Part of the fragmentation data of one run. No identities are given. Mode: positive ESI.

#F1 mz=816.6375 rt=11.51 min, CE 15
```text
135.081 : 0.28
179.028 : 0.37
184.072 : 1.00
319.224 : 0.46
505.667 : 0.47
526.666 : 0.36
561.284 : 0.39
592.799 : 0.31
639.391 : 0.29
660.750 : 0.31
675.084 : 0.31
678.381 : 0.28
684.441 : 0.29
724.585 : 0.30
730.977 : 0.55
765.094 : 0.45
809.841 : 0.34
816.627 : 0.55
```

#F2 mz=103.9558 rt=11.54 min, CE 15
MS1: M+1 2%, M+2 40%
```text
52.042 : 0.55
53.895 : 0.48
53.989 : 1.00
66.093 : 0.60
74.070 : 0.90
80.106 : 0.74
86.026 : 0.45
89.934 : 0.86
91.005 : 0.94
98.867 : 0.81
```

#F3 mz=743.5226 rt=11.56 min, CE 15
```text
81.069 : 0.01
179.028 : 0.02
369.348 : 0.02
375.144 : 0.01
375.210 : 0.04
376.242 : 0.02
410.249 : 0.02
435.929 : 0.02
515.793 : 0.04
517.423 : 0.02
546.759 : 0.03
612.035 : 0.02
678.484 : 0.02
682.733 : 0.02
701.545 : 0.02
715.391 : 0.02
718.076 : 0.02
743.523 : 1.00
```

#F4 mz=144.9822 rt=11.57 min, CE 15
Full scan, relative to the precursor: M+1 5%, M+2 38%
```text
57.941 : 0.19
103.955 : 1.00
105.953 : 0.23
107.063 : 0.27
121.966 : 0.70
```

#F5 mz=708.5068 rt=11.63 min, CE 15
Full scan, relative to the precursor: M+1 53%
```text
327.077 : 0.07
383.140 : 0.23
384.142 : 0.07
439.201 : 0.38
440.206 : 0.13
495.264 : 1.00
496.266 : 0.40
551.314 : 0.17
551.327 : 0.45
552.318 : 0.08
552.328 : 0.26
607.388 : 0.58
608.390 : 0.27
663.447 : 0.60
663.464 : 0.13
664.453 : 0.37
665.447 : 0.10
708.503 : 0.13
```

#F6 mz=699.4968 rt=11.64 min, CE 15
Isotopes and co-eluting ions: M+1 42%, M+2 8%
```text
119.087 : 0.06
164.802 : 0.02
175.144 : 0.02
201.160 : 0.02
333.195 : 0.03
333.203 : 0.02
339.289 : 0.02
369.349 : 0.05
385.296 : 0.02
448.685 : 0.02
542.213 : 0.02
592.038 : 0.02
601.539 : 0.02
609.893 : 0.02
632.964 : 0.02
636.733 : 0.02
675.237 : 0.02
699.499 : 1.00
```

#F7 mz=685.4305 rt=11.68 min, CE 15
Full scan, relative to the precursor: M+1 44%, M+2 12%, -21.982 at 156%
```text
145.811 : 0.01
195.778 : 0.01
226.828 : 0.01
270.147 : 0.01
316.161 : 0.01
317.176 : 0.01
317.209 : 0.02
318.213 : 0.01
322.140 : 0.01
369.967 : 0.01
394.070 : 0.01
433.871 : 0.01
481.933 : 0.01
570.694 : 0.01
586.882 : 0.01
653.379 : 0.01
669.544 : 0.01
685.430 : 1.00
```

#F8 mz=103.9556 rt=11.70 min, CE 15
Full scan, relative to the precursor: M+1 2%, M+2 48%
```text
60.207 : 0.33
71.416 : 0.31
73.845 : 1.00
```

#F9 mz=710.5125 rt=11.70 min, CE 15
```text
327.078 : 0.07
383.135 : 0.10
384.142 : 0.16
439.200 : 0.20
440.197 : 0.13
440.204 : 0.29
495.262 : 0.42
496.266 : 1.00
497.269 : 0.17
551.324 : 0.20
552.328 : 0.55
553.330 : 0.19
607.388 : 0.12
608.389 : 0.65
609.394 : 0.22
664.452 : 0.97
665.454 : 0.31
710.506 : 0.06
```

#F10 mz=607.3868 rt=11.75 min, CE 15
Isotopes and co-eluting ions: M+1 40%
```text
251.047 : 0.04
327.076 : 0.48
328.080 : 0.13
374.195 : 0.01
383.138 : 0.40
384.143 : 0.09
385.138 : 0.02
439.200 : 0.55
440.202 : 0.18
441.204 : 0.03
495.263 : 1.00
496.266 : 0.29
497.270 : 0.05
499.237 : 0.03
551.324 : 0.38
552.326 : 0.16
553.334 : 0.05
607.388 : 0.18
```

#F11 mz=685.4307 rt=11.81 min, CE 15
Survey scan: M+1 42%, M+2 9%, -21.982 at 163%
```text
317.206 : 0.01
685.430 : 1.00
```

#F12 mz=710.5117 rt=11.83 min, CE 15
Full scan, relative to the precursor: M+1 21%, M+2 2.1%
```text
327.079 : 0.08
383.140 : 0.14
384.140 : 0.07
439.200 : 0.24
440.203 : 0.35
441.206 : 0.08
495.262 : 0.43
496.266 : 1.00
497.268 : 0.20
551.326 : 0.18
552.328 : 0.68
553.329 : 0.22
607.385 : 0.16
608.391 : 0.68
609.394 : 0.29
664.452 : 0.99
665.456 : 0.31
710.511 : 0.08
```

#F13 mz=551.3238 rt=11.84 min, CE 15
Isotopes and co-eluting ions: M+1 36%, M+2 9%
```text
251.047 : 0.12
268.305 : 0.06
327.077 : 1.00
328.078 : 0.20
383.138 : 0.69
384.140 : 0.10
408.348 : 0.06
412.353 : 0.03
431.069 : 0.03
439.200 : 0.78
440.200 : 0.05
440.209 : 0.13
495.261 : 0.95
496.268 : 0.38
497.270 : 0.03
497.282 : 0.03
527.400 : 0.03
551.321 : 0.10
```

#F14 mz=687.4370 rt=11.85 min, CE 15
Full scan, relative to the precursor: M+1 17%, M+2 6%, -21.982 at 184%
```text
177.091 : 0.04
180.103 : 0.04
191.109 : 0.04
205.118 : 0.05
235.167 : 0.06
317.209 : 0.06
349.229 : 0.04
370.354 : 0.05
388.432 : 0.04
437.509 : 0.04
507.445 : 0.13
510.831 : 0.04
615.311 : 0.04
619.509 : 0.04
629.390 : 0.04
642.022 : 0.06
679.368 : 0.04
687.436 : 1.00
```

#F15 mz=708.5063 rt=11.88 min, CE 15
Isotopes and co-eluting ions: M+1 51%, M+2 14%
```text
327.075 : 0.13
369.345 : 0.06
383.136 : 0.06
383.143 : 0.15
439.202 : 0.39
440.195 : 0.08
440.207 : 0.15
495.262 : 1.00
496.266 : 0.41
497.273 : 0.07
551.327 : 0.57
552.330 : 0.27
607.386 : 0.65
608.392 : 0.25
663.437 : 0.31
663.452 : 0.74
664.448 : 0.44
708.505 : 0.20
```

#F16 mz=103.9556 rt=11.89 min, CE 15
```text
51.469 : 0.43
89.676 : 1.00
```

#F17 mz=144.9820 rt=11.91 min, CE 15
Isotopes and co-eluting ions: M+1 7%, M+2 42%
```text
103.958 : 0.92
105.954 : 1.00
108.056 : 0.42
119.056 : 0.47
120.087 : 0.22
130.033 : 0.53
132.067 : 0.21
143.074 : 0.30
```

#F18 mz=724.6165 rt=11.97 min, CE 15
```text
153.091 : 0.09
161.133 : 0.07
247.089 : 0.08
260.175 : 0.08
357.202 : 0.37
358.202 : 0.10
358.234 : 0.07
369.348 : 0.12
371.351 : 0.09
457.364 : 0.19
458.365 : 0.15
602.367 : 0.10
623.376 : 0.07
685.427 : 1.00
685.447 : 0.07
686.437 : 0.24
686.520 : 0.09
691.479 : 0.13
```

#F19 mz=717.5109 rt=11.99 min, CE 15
```text
195.111 : 0.27
235.239 : 0.20
335.224 : 0.17
339.851 : 0.33
349.193 : 0.24
369.349 : 0.20
371.233 : 0.16
375.230 : 0.27
427.257 : 0.18
446.274 : 0.45
487.318 : 0.18
516.279 : 0.28
577.351 : 0.21
600.308 : 0.20
653.336 : 0.20
686.340 : 0.29
695.882 : 0.26
717.514 : 1.00
```

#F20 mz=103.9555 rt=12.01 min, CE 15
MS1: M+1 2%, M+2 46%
```text
61.014 : 0.42
61.889 : 0.35
62.068 : 0.95
66.981 : 0.92
76.060 : 0.48
76.110 : 0.38
83.063 : 1.00
83.920 : 0.57
```

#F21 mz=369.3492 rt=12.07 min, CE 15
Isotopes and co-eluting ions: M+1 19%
```text
80.058 : 0.42
80.956 : 0.67
91.053 : 0.38
95.084 : 0.38
105.069 : 0.47
106.072 : 0.27
111.863 : 0.28
121.100 : 0.61
135.121 : 0.52
175.147 : 0.38
186.039 : 0.27
201.162 : 0.51
205.868 : 0.28
206.057 : 0.32
271.240 : 0.26
356.234 : 0.26
360.025 : 0.26
369.346 : 1.00
```

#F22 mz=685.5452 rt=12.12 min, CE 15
```text
145.101 : 0.09
179.027 : 0.08
203.066 : 0.08
263.203 : 0.07
278.207 : 0.07
317.205 : 0.26
317.210 : 0.44
318.207 : 0.12
319.192 : 0.13
319.225 : 0.32
323.681 : 0.12
339.198 : 0.21
443.019 : 0.10
560.987 : 0.07
579.855 : 0.15
600.440 : 0.08
672.094 : 0.09
685.550 : 1.00
```

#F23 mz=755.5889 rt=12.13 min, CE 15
```text
67.054 : 0.09
83.085 : 0.06
121.102 : 0.10
149.098 : 0.14
161.132 : 0.06
184.074 : 0.07
387.283 : 0.06
485.394 : 0.07
486.396 : 0.07
526.302 : 0.06
555.260 : 0.08
563.499 : 0.06
646.280 : 0.07
680.449 : 0.07
716.583 : 0.08
717.539 : 0.06
740.705 : 0.06
755.591 : 1.00
```

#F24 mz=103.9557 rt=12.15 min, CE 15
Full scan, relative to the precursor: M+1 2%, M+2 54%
```text
55.946 : 0.29
72.087 : 0.54
73.937 : 0.64
77.911 : 0.27
83.989 : 0.32
87.968 : 1.00
95.972 : 0.50
```

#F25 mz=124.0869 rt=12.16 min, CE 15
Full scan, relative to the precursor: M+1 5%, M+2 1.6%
```text
58.004 : 0.42
58.696 : 0.27
74.609 : 0.24
81.216 : 0.39
94.696 : 0.27
103.519 : 0.23
124.085 : 1.00
```

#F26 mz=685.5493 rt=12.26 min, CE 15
```text
260.073 : 0.51
281.047 : 0.16
317.176 : 0.27
317.208 : 0.71
319.222 : 0.69
321.247 : 0.18
341.018 : 0.26
342.013 : 0.17
342.026 : 0.24
369.348 : 0.28
411.311 : 0.17
431.087 : 0.17
619.514 : 0.15
637.145 : 0.16
641.918 : 0.27
651.348 : 0.26
685.542 : 0.79
685.555 : 1.00
```

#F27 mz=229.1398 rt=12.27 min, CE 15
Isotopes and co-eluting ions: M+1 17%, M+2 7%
```text
80.061 : 0.45
105.069 : 0.62
114.047 : 0.73
115.054 : 0.92
117.059 : 0.63
146.098 : 0.69
148.089 : 0.63
149.107 : 0.63
173.085 : 0.90
176.072 : 0.88
176.218 : 0.67
187.087 : 0.77
190.115 : 0.96
190.143 : 0.79
199.178 : 0.56
200.036 : 1.00
214.085 : 0.56
229.141 : 0.50
```

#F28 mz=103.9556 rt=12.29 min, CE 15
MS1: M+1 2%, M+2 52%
```text
54.976 : 0.38
64.001 : 0.38
66.002 : 0.50
66.047 : 0.43
77.097 : 0.73
81.076 : 0.93
89.903 : 0.49
91.945 : 1.00
```

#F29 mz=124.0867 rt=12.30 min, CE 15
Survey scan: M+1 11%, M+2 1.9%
```text
56.235 : 0.27
84.058 : 0.17
89.843 : 0.26
92.291 : 0.31
94.501 : 0.30
101.683 : 0.15
124.085 : 1.00
```

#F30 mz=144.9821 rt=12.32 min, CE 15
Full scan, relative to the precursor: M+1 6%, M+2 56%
```text
51.956 : 0.11
88.120 : 0.12
103.956 : 1.00
105.954 : 0.84
106.950 : 0.11
115.055 : 0.23
116.063 : 0.26
119.061 : 0.17
128.054 : 0.39
```

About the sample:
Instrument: Waters SYNAPT G2-S
